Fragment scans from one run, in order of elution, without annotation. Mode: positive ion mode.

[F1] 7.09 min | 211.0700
mz_values = [193.1767, 161.0371, 164.9622, 137.1764, 151.1877, 147.1622, 71.0086, 163.1079, 140.1124, 111.0145, 181.1342, 101.1017, 184.1328, 138.1137, 173.0274, 127.0777, 149.1851, 170.1775]
intensity_values = [100.0, 37.7, 30.8, 20.6, 17.7, 15.4, 13.0, 9.0, 8.3, 7.5, 7.3, 7.3, 6.8, 4.8, 4.4, 4.1, 3.9, 3.5]

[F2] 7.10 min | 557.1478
mz_values = [525.1223, 350.9626, 539.3777, 540.4037, 371.2245]
intensity_values = [100.0, 88.7, 73.7, 25.1, 6.3]

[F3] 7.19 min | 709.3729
mz_values = [184.0738, 653.1714, 597.1147, 219.1754, 593.3337, 541.0588, 281.8470, 448.8619, 169.0222, 538.9272, 592.7863, 455.8786, 310.9999, 464.9052, 538.5954, 620.2975]
intensity_values = [100.0, 71.0, 64.3, 38.9, 25.1, 24.9, 20.6, 19.8, 19.8, 18.7, 18.4, 17.7, 17.3, 16.9, 16.0, 15.8]

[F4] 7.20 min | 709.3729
mz_values = [653.1476, 692.3873, 666.4188, 691.2650, 651.2955, 649.1476, 673.1714, 633.3624, 665.4518, 670.5699, 624.2051, 652.2441, 674.4781, 677.3392, 667.2837, 481.0847, 593.0616, 683.7190]
intensity_values = [100.0, 45.0, 41.5, 38.7, 34.8, 21.7, 12.0, 10.7, 9.3, 8.4, 7.9, 7.0, 6.9, 6.8, 6.0, 6.0, 5.8, 5.8]

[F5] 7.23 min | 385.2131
mz_values = [326.2222, 368.2768, 367.1003, 325.0967, 344.1777, 144.0155, 327.1810, 353.3204, 329.0499, 311.2220, 349.2508, 343.3938, 175.1142, 281.2818, 143.1300, 255.1323, 342.2464, 293.2109]
intensity_values = [100.0, 45.1, 31.6, 29.9, 24.6, 15.2, 14.0, 11.6, 11.3, 8.6, 7.9, 7.5, 6.7, 6.6, 5.1, 4.9, 4.0, 3.6]

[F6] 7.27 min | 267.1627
mz_values = [249.2373, 211.1439, 183.0929, 197.1940, 225.1917, 169.1407, 185.2117, 231.1804, 177.0724, 176.1907, 239.1625, 123.1494, 129.1152, 221.2296, 145.1526, 165.1982, 171.0478, 199.2050]
intensity_values = [100.0, 94.0, 71.8, 63.5, 36.0, 27.7, 23.5, 20.2, 19.8, 18.0, 11.8, 11.3, 10.2, 9.5, 9.3, 8.9, 8.6, 7.9]

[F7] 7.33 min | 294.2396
mz_values = [276.2298, 253.1330, 258.3153, 277.1551, 208.2165, 271.1967, 216.2360, 237.1280, 266.2681, 224.2505, 84.1069, 182.1413, 272.7923, 238.2476, 218.2361, 137.0775, 236.1247, 235.2033]
intensity_values = [100.0, 47.2, 30.1, 18.8, 9.7, 7.6, 7.5, 7.0, 6.8, 6.6, 5.6, 5.6, 5.3, 5.3, 5.1, 4.7, 4.0, 3.9]

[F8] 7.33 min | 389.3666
mz_values = [389.3676, 133.1273, 162.1427, 179.1693, 372.3412, 325.3148, 132.1211, 298.3043, 343.3255, 371.3583, 161.1366, 178.1631]
intensity_values = [100.0, 69.8, 37.6, 31.9, 9.0, 4.8, 3.8, 3.5, 3.4, 2.8, 2.2, 1.4]

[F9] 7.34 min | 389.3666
mz_values = [343.2984, 133.1131, 371.3451, 372.3452, 325.3654, 179.1891, 162.1333, 298.3719, 88.0957, 333.2109]
intensity_values = [100.0, 72.4, 57.4, 44.7, 19.2, 15.0, 13.6, 11.4, 10.8, 4.1]

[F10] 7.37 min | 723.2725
mz_values = [667.1617, 367.0068, 437.1270, 423.0574, 611.1075, 310.9660]
intensity_values = [100.0, 24.6, 20.5, 8.9, 4.7, 2.6]

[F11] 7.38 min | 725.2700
mz_values = [369.0599, 439.1382, 312.9971, 245.0937, 367.0627, 368.0663, 438.1443, 669.2101, 383.0754, 189.0310, 437.1405, 311.0001, 613.1466, 725.2723, 425.1222, 312.0034, 250.9812, 668.2120]
intensity_values = [100.0, 64.0, 30.6, 19.5, 18.8, 17.0, 13.0, 10.5, 10.1, 8.0, 7.9, 7.6, 6.6, 6.2, 5.6, 4.0, 3.6, 2.4]

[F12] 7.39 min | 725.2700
mz_values = [669.2412, 668.3307, 369.0377, 439.1414, 425.1132, 613.1606, 368.2430, 667.2210, 367.0615, 438.1672, 312.9278, 437.1589]
intensity_values = [100.0, 25.1, 21.7, 19.2, 8.2, 5.3, 4.8, 4.5, 4.1, 3.9, 2.3, 2.3]

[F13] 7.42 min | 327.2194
mz_values = [267.1629, 285.1737, 268.1665, 98.9751, 286.1769]
intensity_values = [100.0, 31.1, 17.9, 5.9, 5.7]

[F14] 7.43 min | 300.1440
mz_values = [282.2451, 90.1170, 283.2207, 72.1005, 240.1880, 132.1611, 268.2145, 215.1382, 82.0971, 238.1660, 281.3276, 257.1009, 124.0072, 230.2130, 186.1124, 239.1790, 196.2025, 223.1652]
intensity_values = [100.0, 68.9, 64.0, 61.4, 37.9, 13.5, 12.7, 10.8, 8.8, 8.7, 7.6, 7.1, 7.0, 6.4, 6.2, 6.2, 5.5, 5.3]

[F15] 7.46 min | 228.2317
mz_values = [211.1388, 88.0347, 193.1306, 175.1866, 116.0932, 210.2179, 130.1412, 144.1470, 111.0933, 74.1092, 135.1411, 149.1152, 83.0229, 120.9299, 170.0881, 168.1838, 95.1288, 211.7836]
intensity_values = [100.0, 94.5, 93.2, 37.0, 31.6, 29.7, 13.7, 12.7, 8.7, 8.1, 7.2, 6.5, 6.3, 6.2, 5.5, 4.7, 4.2, 4.0]

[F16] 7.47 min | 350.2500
mz_values = [171.0812, 218.1296, 144.1140, 143.0828, 332.2386, 115.0723]
intensity_values = [100.0, 97.0, 6.0, 5.2, 4.1, 3.8]

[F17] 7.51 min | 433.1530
mz_values = [377.0661, 335.1828, 320.9896, 279.0486, 215.1527, 244.9700, 223.0491, 271.2005, 159.0989, 377.6710, 187.2024, 227.0010]
intensity_values = [100.0, 50.3, 33.0, 32.4, 14.4, 11.7, 11.1, 6.3, 3.8, 2.6, 2.2, 2.0]

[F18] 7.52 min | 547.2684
mz_values = [491.0712, 529.2497, 530.3709, 487.2429, 489.1250, 511.2011, 470.3636, 503.5170, 488.1749, 147.0387, 538.3645, 472.3842, 311.1936, 237.1097]
intensity_values = [100.0, 51.6, 30.2, 10.7, 7.6, 7.4, 4.8, 4.0, 3.3, 2.5, 2.3, 2.2, 2.0, 2.0]

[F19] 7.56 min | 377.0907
mz_values = [320.9944, 279.0772, 223.0311, 215.1030, 159.0550, 346.3211, 195.0933]
intensity_values = [100.0, 45.6, 9.0, 7.8, 2.2, 2.0, 2.0]

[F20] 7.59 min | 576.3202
mz_values = [349.1484, 518.4109, 559.4705, 558.4453, 520.3193, 557.3743, 348.1886, 516.3961, 515.5292, 540.2811, 491.3263, 519.3342, 517.4561, 250.2143, 433.1542, 544.3676, 532.2497, 490.5138]
intensity_values = [100.0, 31.4, 17.5, 16.5, 11.8, 11.6, 9.2, 7.7, 7.4, 6.3, 6.1, 5.6, 5.3, 5.0, 3.4, 3.4, 3.0, 2.9]

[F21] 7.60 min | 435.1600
mz_values = [378.0794, 379.0703, 280.1098, 322.0181, 377.0597, 321.0633, 322.9932, 244.9279, 281.0776, 279.0289, 216.1367, 224.0602, 223.0577, 245.9539, 215.1026, 246.9922, 225.0773, 217.0967]
intensity_values = [100.0, 63.7, 33.0, 29.8, 23.9, 19.3, 16.2, 15.7, 12.9, 12.8, 12.5, 9.5, 8.4, 6.7, 6.6, 5.1, 4.7, 4.2]

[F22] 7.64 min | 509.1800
mz_values = [453.1087, 509.1871, 335.1443, 209.1195, 491.5913, 271.2024, 210.0942, 490.6002, 279.1117, 463.6550, 397.0288, 191.0599, 192.1349, 215.1060, 321.1038, 241.1636, 223.0544, 159.0400]
intensity_values = [100.0, 72.7, 64.0, 24.8, 24.4, 22.5, 18.2, 16.6, 16.4, 15.5, 14.3, 11.8, 11.7, 8.9, 8.6, 5.5, 3.7, 3.6]

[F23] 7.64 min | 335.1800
mz_values = [335.1770, 271.2057, 243.1741, 279.1143, 215.1429, 223.0518, 213.1631, 295.1451, 277.1348, 193.0409, 159.0801, 231.1742, 281.1288, 269.1916, 121.1005, 205.0412, 317.2828, 197.1334]
intensity_values = [100.0, 14.5, 12.9, 10.2, 5.3, 4.4, 2.9, 2.7, 2.5, 2.2, 1.7, 1.2, 1.2, 1.0, 1.0, 0.9, 0.8, 0.8]

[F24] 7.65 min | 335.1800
mz_values = [279.0987, 271.2318, 243.2056, 223.0563, 317.3292, 213.1306, 281.2172, 215.1905, 277.2126, 205.0377, 305.2343, 249.2147, 299.2123, 303.2179, 231.2080, 195.1530, 193.1484, 159.1536]
intensity_values = [100.0, 52.4, 37.3, 20.0, 12.7, 8.1, 7.8, 7.1, 6.5, 5.5, 3.4, 3.0, 3.0, 2.8, 2.2, 2.2, 2.1, 2.0]

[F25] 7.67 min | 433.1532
mz_values = [377.0150, 335.1269, 433.1500, 321.0004, 279.0400, 244.9741, 215.1238, 223.0427, 271.2449, 159.0879, 147.1568, 226.9955]
intensity_values = [100.0, 52.8, 44.8, 32.3, 30.8, 12.0, 11.7, 8.5, 7.9, 3.2, 3.0, 2.1]

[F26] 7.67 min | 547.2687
mz_values = [491.2642, 529.2137, 530.3852, 490.5131, 470.1969, 457.4629, 503.5117, 487.2039, 466.2257, 403.1068, 404.2247, 515.2932, 371.3495, 489.4113, 502.5105, 505.3431, 507.5966, 429.0193]
intensity_values = [100.0, 36.4, 21.6, 16.2, 6.6, 6.3, 5.7, 5.5, 4.9, 4.7, 4.5, 3.8, 3.6, 3.4, 3.3, 3.1, 2.7, 2.6]

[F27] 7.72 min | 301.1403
mz_values = [283.1168, 240.2453, 90.1076, 255.1210, 273.2123, 245.2168, 231.0586, 241.2275, 269.2620, 259.1472, 268.2560, 227.1308, 243.2537, 189.1631, 199.1793, 219.2554, 163.1121, 201.0899]
intensity_values = [100.0, 38.0, 36.3, 27.3, 23.9, 23.0, 22.0, 20.3, 19.1, 18.5, 13.2, 11.3, 10.9, 10.5, 8.4, 8.0, 7.7, 7.5]

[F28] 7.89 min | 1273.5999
mz_values = [581.2429, 525.1828, 637.3069, 393.0858, 337.0224, 518.3628, 287.8527, 312.7075, 469.1243]
intensity_values = [100.0, 30.4, 26.6, 7.1, 5.0, 2.6, 2.1, 2.1, 2.1]

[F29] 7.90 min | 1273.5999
mz_values = [637.3139, 581.2464, 525.1782, 469.1175]
intensity_values = [100.0, 39.6, 12.5, 2.2]

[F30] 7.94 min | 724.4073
mz_values = [638.4325, 706.6791, 637.3852, 690.3921, 715.6805, 669.2568, 695.8508, 639.3158, 454.3387, 404.8135, 707.5480, 551.4061, 581.9562, 648.3332, 398.2710, 417.2478, 363.4019, 478.4849]
intensity_values = [100.0, 69.6, 45.9, 34.4, 22.7, 21.1, 21.0, 14.2, 14.1, 12.9, 11.3, 9.5, 6.0, 5.3, 3.9, 3.7, 3.5, 3.0]

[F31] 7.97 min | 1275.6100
mz_values = [638.2920, 637.2881, 639.2806, 582.1998, 581.2043, 583.1949, 525.1744, 526.1443, 527.1140]
intensity_values = [100.0, 57.5, 49.9, 36.2, 28.7, 18.4, 12.5, 10.9, 6.1]

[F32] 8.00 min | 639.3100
mz_values = [583.2487, 527.1864, 582.2457, 526.1837, 394.0897, 395.0916, 639.3116, 393.0862, 338.0266, 337.0237, 471.1237, 339.0284, 525.1744, 470.1203]
intensity_values = [100.0, 37.2, 22.4, 18.0, 11.5, 10.2, 9.7, 6.8, 5.8, 5.2, 4.2, 4.1, 3.0, 2.9]

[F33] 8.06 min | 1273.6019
mz_values = [581.2426, 525.1790, 637.3052, 393.0867, 337.0244, 469.1080, 470.0820]
intensity_values = [100.0, 31.0, 25.4, 10.2, 5.0, 2.8, 2.1]

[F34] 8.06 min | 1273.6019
mz_values = [637.2800, 581.2126, 525.1398]
intensity_values = [100.0, 38.5, 12.6]

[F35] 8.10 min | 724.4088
mz_values = [706.3346, 638.4165, 707.3715, 664.4844, 665.4183, 694.5684, 680.2047, 656.3174, 639.4700, 637.4677, 666.3303, 598.7869, 658.8845, 468.3597, 622.3614, 620.3510, 715.4111, 688.6876]
intensity_values = [100.0, 67.9, 66.8, 53.0, 30.3, 26.6, 23.4, 22.7, 22.3, 22.3, 20.8, 17.5, 17.0, 15.4, 14.0, 13.8, 13.5, 13.3]

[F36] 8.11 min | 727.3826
mz_values = [669.3313, 613.2688, 369.1825, 670.3359, 614.2728, 557.2061, 313.1197, 370.1866, 727.3836, 659.2875, 558.2098, 283.1081, 181.0262, 660.2872]
intensity_values = [100.0, 79.8, 39.0, 30.0, 19.1, 18.2, 7.6, 5.4, 5.3, 4.5, 3.4, 3.2, 2.7, 2.4]

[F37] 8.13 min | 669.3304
mz_values = [369.1827, 613.2693, 557.2072, 669.3319, 313.1201, 181.0262, 283.1095, 245.0940, 501.1445, 383.1984, 189.0313, 339.1724, 227.0471, 353.1879]
intensity_values = [100.0, 97.2, 54.8, 45.4, 29.0, 16.6, 11.8, 7.2, 3.6, 3.5, 3.0, 3.0, 2.5, 2.4]

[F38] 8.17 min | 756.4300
mz_values = [669.3304, 613.2677, 756.4318, 369.1826, 133.0854, 600.2663, 656.3217, 583.7297, 557.2010, 354.3459, 635.0820, 469.3800, 628.5513, 246.9735, 447.7964, 335.0761, 193.1492]
intensity_values = [100.0, 42.7, 16.4, 13.6, 8.7, 5.5, 5.2, 4.7, 4.7, 3.9, 3.9, 3.8, 3.5, 3.5, 3.5, 3.4, 2.9]

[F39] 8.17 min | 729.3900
mz_values = [670.3344, 614.2712, 671.3394, 615.2746, 369.1825, 370.1848, 558.2106, 613.2642, 525.1631, 371.1906, 313.1169, 559.2120, 669.9462, 374.4071, 262.2140, 173.1177, 206.9680, 716.6005]
intensity_values = [100.0, 88.7, 67.3, 66.3, 48.0, 33.2, 29.6, 27.7, 11.1, 10.8, 10.6, 9.7, 7.1, 7.0, 6.2, 6.1, 6.1, 5.9]

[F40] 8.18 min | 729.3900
mz_values = [670.3873, 671.3799, 669.4080]
intensity_values = [100.0, 21.1, 16.2]

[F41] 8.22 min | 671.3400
mz_values = [614.2725, 370.1861, 615.2757, 369.1827, 558.2102, 671.3391, 559.2121, 371.1886, 313.1201, 181.0261, 314.1237, 557.2072, 613.2684, 283.1094, 284.1128, 245.0940, 315.1258, 182.0295]
intensity_values = [100.0, 97.3, 85.8, 69.3, 57.7, 48.4, 39.7, 36.1, 27.0, 26.6, 24.3, 14.4, 12.2, 11.6, 9.7, 8.8, 7.7, 5.5]

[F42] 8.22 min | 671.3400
mz_values = [614.3544, 615.1868, 613.5991, 558.2141, 370.1645, 369.1797, 559.2082]
intensity_values = [100.0, 42.6, 20.1, 6.3, 5.4, 4.3, 2.9]

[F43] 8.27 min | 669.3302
mz_values = [369.1822, 613.2682, 557.2062, 669.3308, 313.1196, 181.0259, 283.1091, 245.0936, 501.1433, 383.1978, 339.1719, 189.0310, 227.0469, 353.1877]
intensity_values = [100.0, 96.0, 53.7, 44.9, 28.1, 16.2, 11.1, 7.0, 4.2, 3.3, 3.0, 2.9, 2.8, 2.5]

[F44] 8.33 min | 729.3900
mz_values = [670.3629, 671.3627, 669.3604]
intensity_values = [100.0, 63.8, 12.1]

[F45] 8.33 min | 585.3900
mz_values = [220.1775, 219.1741, 221.1807, 133.0858, 177.1122, 371.2263, 134.0887, 163.1122, 372.2299]
intensity_values = [100.0, 79.8, 39.1, 20.9, 6.1, 5.1, 3.2, 2.8, 2.5]

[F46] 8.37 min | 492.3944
mz_values = [433.2861, 434.3565, 447.4160, 474.4230, 484.0081, 481.0053, 429.2675, 456.4009, 464.9606, 351.3858, 473.3377, 423.3999, 407.0446, 137.0936, 445.4827, 364.2647, 457.3352, 482.6718]
intensity_values = [100.0, 80.6, 75.2, 33.4, 24.9, 21.6, 20.2, 20.0, 18.5, 17.3, 16.1, 15.5, 15.4, 15.2, 15.2, 11.9, 10.1, 10.0]

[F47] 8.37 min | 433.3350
mz_values = [205.1053, 206.1112, 163.1168, 223.1380, 373.3151, 162.1106, 191.1119, 372.3094, 204.0991, 192.0958, 164.1007, 134.0904, 136.1060, 190.1057, 163.0950, 415.3297, 133.0841, 414.3201]
intensity_values = [100.0, 96.4, 64.9, 64.0, 23.5, 18.7, 8.7, 6.3, 5.5, 4.5, 4.5, 3.8, 3.8, 3.8, 3.7, 3.5, 3.3, 2.5]

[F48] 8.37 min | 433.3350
mz_values = [223.1354, 401.2884, 400.3806, 373.2906, 205.1215, 415.3338, 206.1046, 414.3220, 372.2874, 163.1343]
intensity_values = [100.0, 59.5, 22.0, 15.5, 14.7, 14.6, 12.1, 9.2, 5.6, 2.5]

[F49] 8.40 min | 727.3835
mz_values = [427.1877, 669.3314, 613.2683, 369.1813, 239.0311, 371.1259, 671.2802, 615.2081, 557.2089, 240.7502, 476.4673, 212.9412, 140.8759, 157.9059, 155.9158, 191.1719, 368.1985, 544.8408]
intensity_values = [100.0, 55.3, 54.1, 30.4, 26.9, 25.8, 18.7, 9.2, 9.2, 6.6, 6.5, 6.0, 5.5, 5.4, 5.2, 5.2, 5.2, 5.0]

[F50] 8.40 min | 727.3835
mz_values = [669.2614, 671.2593, 427.1559, 667.4202, 670.1402, 655.2212, 689.1926, 615.1601, 709.2722]
intensity_values = [100.0, 24.7, 16.4, 5.4, 3.2, 2.4, 2.4, 2.3, 2.2]

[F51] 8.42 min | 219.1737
mz_values = [203.0579, 158.9594, 201.0846, 202.1101, 121.1521, 177.0866, 149.1755, 178.0323, 173.0464, 172.1660, 195.9991, 163.1869, 109.1043, 81.0488, 145.1411, 97.0842, 191.1177, 131.8286]
intensity_values = [100.0, 88.0, 85.5, 65.8, 41.7, 30.0, 29.1, 26.3, 25.7, 19.7, 18.1, 17.7, 12.1, 10.9, 10.5, 10.0, 7.7, 5.3]

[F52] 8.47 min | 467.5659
mz_values = [167.0925, 121.0869, 120.0807, 168.0964]
intensity_values = [100.0, 54.5, 35.0, 2.5]

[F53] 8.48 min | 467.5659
mz_values = [167.0286, 449.4399, 421.4696, 121.0415, 120.0291, 168.0241, 450.3536, 458.7055, 342.2153]
intensity_values = [100.0, 42.1, 31.0, 24.1, 16.8, 4.4, 2.9, 2.6, 2.4]

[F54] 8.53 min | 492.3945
mz_values = [475.4866, 447.2670, 433.1917, 456.4695, 432.2238, 483.5912, 473.5637, 434.1983, 446.4821, 460.1927, 437.1749, 450.0353, 435.0093, 454.4324, 439.2323, 436.1892, 407.0981, 431.3778]
intensity_values = [100.0, 95.6, 74.1, 60.4, 45.9, 44.2, 34.3, 34.0, 24.2, 23.7, 23.7, 23.3, 22.8, 22.8, 22.2, 22.1, 21.4, 20.2]

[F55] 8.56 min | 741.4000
mz_values = [683.3469, 627.2855, 741.4017, 369.1826, 571.2211, 599.2569, 655.3142, 684.3510]
intensity_values = [100.0, 34.5, 23.4, 12.4, 3.2, 3.1, 2.4, 2.2]

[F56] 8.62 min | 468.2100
mz_values = [258.0121, 468.2111, 256.0155, 257.0185]
intensity_values = [100.0, 47.5, 23.9, 16.1]

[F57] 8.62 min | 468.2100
mz_values = [258.0093, 257.1414, 256.0191]
intensity_values = [100.0, 15.5, 15.1]

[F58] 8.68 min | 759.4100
mz_values = [401.2085, 283.2631, 701.3574, 284.2664, 245.0946, 133.0860, 241.0610, 459.2126, 371.1907, 658.5303, 645.2999, 366.7679, 177.1105, 615.8310, 477.9205, 253.7667, 222.9084, 682.9198]
intensity_values = [100.0, 77.5, 34.6, 25.9, 9.3, 8.8, 5.4, 5.4, 4.8, 2.7, 2.6, 2.6, 2.5, 2.4, 2.3, 2.3, 2.3, 2.2]

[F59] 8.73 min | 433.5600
mz_values = [133.0831, 133.1080, 114.0662, 377.0914, 244.9977]
intensity_values = [100.0, 19.9, 4.3, 3.0, 3.0]

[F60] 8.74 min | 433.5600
mz_values = [133.0704, 377.0647, 320.9998, 279.0970, 335.1320, 223.0992, 114.0632, 414.7086, 244.9860, 215.1216]
intensity_values = [100.0, 20.8, 7.7, 6.4, 4.5, 4.0, 3.9, 3.8, 2.6, 2.5]

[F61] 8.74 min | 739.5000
mz_values = [739.4990, 521.3329, 219.1742, 303.1660, 170.0559, 722.2575, 697.2626, 388.2240, 721.4922, 548.2704]
intensity_values = [100.0, 13.3, 10.8, 3.0, 2.6, 1.2, 0.8, 0.6, 0.6, 0.5]

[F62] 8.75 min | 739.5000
mz_values = [521.3195, 219.1091, 303.1130, 522.2899, 721.4174, 722.3141, 697.2784, 170.0520, 203.0919, 388.0797, 655.2808, 683.4700, 723.2831, 548.2288]
intensity_values = [100.0, 33.0, 14.6, 11.2, 8.5, 7.2, 4.3, 3.2, 3.1, 2.7, 2.5, 2.4, 2.4, 2.2]

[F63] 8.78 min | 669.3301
mz_values = [369.1825, 613.2688, 557.2067, 669.3314, 313.1198, 181.0260, 283.1093, 245.0938, 501.1437, 383.1984, 339.1720, 189.0312, 227.0470, 353.1880]
intensity_values = [100.0, 91.2, 56.6, 41.2, 32.1, 18.3, 11.8, 7.9, 4.3, 3.6, 3.3, 3.2, 3.1, 2.7]

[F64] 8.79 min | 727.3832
mz_values = [669.3915, 671.2110, 427.2927, 709.3844, 621.7254, 640.4104, 667.2327, 682.2285, 668.7399, 710.6204, 661.4308, 667.9423, 708.4755, 651.1328, 638.9844, 363.3421, 498.3985, 642.4568]
intensity_values = [100.0, 69.8, 30.6, 16.5, 10.9, 9.4, 9.4, 9.2, 8.9, 7.3, 7.3, 5.7, 5.3, 5.2, 5.1, 4.9, 4.9, 4.8]

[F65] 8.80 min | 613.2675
mz_values = [313.1200, 557.2071, 613.2693, 369.1828, 283.1096, 245.0940, 501.1441, 181.0262, 227.0472, 189.0313, 327.1360, 297.1255, 257.0575]
intensity_values = [100.0, 83.6, 37.7, 28.3, 13.0, 8.4, 8.3, 7.3, 5.3, 4.7, 2.8, 2.8, 2.2]

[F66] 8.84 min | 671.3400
mz_values = [614.2717, 370.1855, 615.2752, 369.1823, 558.2092, 671.3381, 559.2117, 371.1882, 313.1196, 314.1233, 181.0259, 557.2065, 613.2684, 283.1091, 284.1124, 245.0937, 315.1255, 182.0293]
intensity_values = [100.0, 89.4, 73.1, 66.8, 56.1, 41.6, 32.8, 32.5, 26.1, 24.7, 24.2, 14.3, 11.6, 11.0, 9.1, 7.7, 6.2, 5.6]

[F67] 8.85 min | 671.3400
mz_values = [614.3663, 615.1772, 613.6219, 558.1650, 370.1660, 369.1766, 559.1807]
intensity_values = [100.0, 43.2, 19.7, 6.2, 5.2, 4.1, 3.3]

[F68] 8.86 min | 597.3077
mz_values = [256.0149, 455.1319, 368.0681, 395.0826, 331.1259, 257.0181, 503.8285, 575.6912, 272.2240, 506.2880, 493.7955, 222.8121, 246.0200, 480.2597, 174.1906, 196.1800]
intensity_values = [100.0, 14.8, 14.6, 8.5, 7.4, 7.3, 6.8, 6.2, 6.1, 6.0, 5.8, 5.7, 5.3, 5.2, 5.1, 4.9]

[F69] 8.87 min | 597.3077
mz_values = [455.1949, 579.4372, 256.0430, 580.5003, 539.3995, 466.3051, 258.0299, 219.2358, 387.2061, 537.3960, 368.0484, 564.5579, 257.0666, 326.0186, 538.2043, 578.5728, 507.4654, 459.4438]
intensity_values = [100.0, 99.3, 86.9, 43.4, 40.1, 38.0, 36.0, 32.3, 30.6, 28.6, 27.3, 23.9, 20.3, 20.1, 15.6, 14.7, 14.1, 13.2]

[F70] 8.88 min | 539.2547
mz_values = [483.2011, 159.0748, 231.0566, 253.0634, 175.0001, 131.0559, 287.1058, 144.0369]
intensity_values = [100.0, 44.8, 29.9, 16.0, 15.6, 4.9, 2.4, 2.2]

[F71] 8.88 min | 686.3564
mz_values = [669.4309, 626.3659, 668.2944, 496.1914, 671.1892, 627.3962, 674.7386, 647.9317, 625.5543, 431.0348, 628.3021, 630.1583, 672.6887, 429.0538, 386.1909, 243.1416, 370.0126, 430.0437]
intensity_values = [100.0, 25.6, 20.9, 17.9, 15.0, 14.1, 11.9, 9.9, 9.9, 9.0, 8.7, 8.3, 8.2, 7.8, 7.3, 6.9, 6.7, 6.1]

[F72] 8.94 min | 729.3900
mz_values = [729.3937, 670.3294, 669.3465, 671.2991, 711.4617, 644.3159, 613.1019, 710.4055, 672.1191, 643.6998, 712.6766, 693.4180, 685.4432, 707.1777, 668.4339, 692.5999, 646.9506, 691.2272]
intensity_values = [100.0, 48.6, 33.8, 28.7, 22.5, 11.3, 10.8, 10.8, 9.0, 8.3, 8.2, 8.0, 7.4, 6.5, 5.0, 4.8, 4.7, 4.5]

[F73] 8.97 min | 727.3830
mz_values = [669.3674, 668.6068, 642.5549, 709.3335, 641.8008, 664.1892, 683.9860, 710.6756, 615.4357, 671.4019, 654.8379, 719.1314, 482.4543, 644.6944, 481.3533, 640.9204, 650.6870, 701.4015]
intensity_values = [100.0, 25.8, 15.6, 15.3, 12.0, 9.7, 9.2, 8.7, 8.6, 8.3, 8.2, 8.0, 7.3, 7.2, 7.1, 7.0, 6.7, 6.3]

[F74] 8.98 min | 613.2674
mz_values = [313.1198, 557.2065, 613.2694, 369.1824, 283.1091, 501.1439, 245.0937, 181.0260, 227.0468, 189.0310, 327.1356, 297.1249, 257.0575, 239.0462]
intensity_values = [100.0, 79.9, 37.6, 27.6, 12.9, 8.0, 7.8, 7.1, 5.2, 4.3, 2.7, 2.6, 2.2, 2.1]

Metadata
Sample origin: Homo sapiens
Instrument: LTQ Velos ETD
Run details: method: LC-MS/MS lipidomics, positive mode; clinical group: reference population, no known metabolic disease; material: cerebrospinal fluid
Dataset: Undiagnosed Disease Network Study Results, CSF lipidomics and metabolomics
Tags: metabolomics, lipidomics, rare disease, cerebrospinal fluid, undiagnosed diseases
